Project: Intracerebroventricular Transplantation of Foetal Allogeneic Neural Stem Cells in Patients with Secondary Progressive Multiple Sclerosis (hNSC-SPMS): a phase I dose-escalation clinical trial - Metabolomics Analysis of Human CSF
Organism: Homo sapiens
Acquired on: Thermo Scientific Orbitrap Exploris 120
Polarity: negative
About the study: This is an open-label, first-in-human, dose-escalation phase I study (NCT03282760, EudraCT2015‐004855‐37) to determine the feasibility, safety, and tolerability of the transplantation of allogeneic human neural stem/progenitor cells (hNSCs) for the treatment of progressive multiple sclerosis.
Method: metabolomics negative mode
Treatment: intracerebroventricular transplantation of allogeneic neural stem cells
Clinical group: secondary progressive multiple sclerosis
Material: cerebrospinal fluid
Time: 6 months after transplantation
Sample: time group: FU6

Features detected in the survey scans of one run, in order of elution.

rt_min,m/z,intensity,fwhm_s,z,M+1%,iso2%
1.92,94.9251,1.1e5,4,-,-,-
1.92,160.0377,1.0e5,32,-,-,-
1.92,357.0140,8.8e4,6,-,-,-
1.93,156.9909,2.4e5,13,-,-,-
1.93,279.1801,1.3e5,1,-,-,-
1.93,298.0466,1.1e5,2,-,-,-
1.93,212.0459,4.7e5,1,-,-,-
1.93,91.0220,4.1e5,2,-,-,-
1.93,309.1379,3.9e5,1,-,-,-
1.93,353.0136,3.5e5,2,-,-,-
1.93,355.0106,2.7e5,1,-,-,-
1.93,345.0499,2.0e5,9,-,-,-
1.93,167.0201,1.6e5,2,-,-,-
1.93,93.0014,1.2e5,1,-,-,-
1.93,302.0228,1.2e5,2,-,-,-
1.93,209.0043,1.0e5,3,-,-,-
1.93,317.0371,1.0e5,2,-,-,-
1.93,219.0877,1.0e5,4,-,-,-
1.93,367.0137,9.5e4,2,-,-,-
1.93,317.1971,8.9e4,2,-,-,-
1.94,132.8679,8.9e5,4,-,-,-
1.94,262.0979,7.7e5,1,-,-,-
1.94,235.1192,2.4e5,2,-,-,-
1.94,309.1539,2.2e5,2,-,-,-
1.94,74.9908,2.0e5,2,-,-,-
1.94,166.9937,2.0e5,17,-,-,-
1.94,193.0870,1.3e5,2,-,-,-
1.94,238.1018,1.3e5,9,-,-,-
1.94,380.0324,1.2e5,2,-,-,-
1.94,322.1187,1.1e5,1,-,-,-
1.94,181.0870,9.6e4,4,-,-,-
1.94,174.8871,8.1e4,2,-,-,-
1.94,118.0159,7.1e4,6,-,-,-
1.94,237.0620,4.6e5,1,-,-,-
1.94,177.0407,2.5e5,1,-,-,-
1.94,462.1157,2.2e5,18,-,-,-
1.94,253.0933,2.2e5,9,-,-,-
1.94,365.1403,1.8e5,1,-,-,-
1.94,375.1660,1.4e5,2,-,-,-
1.94,167.8363,1.3e5,1,-,-,-
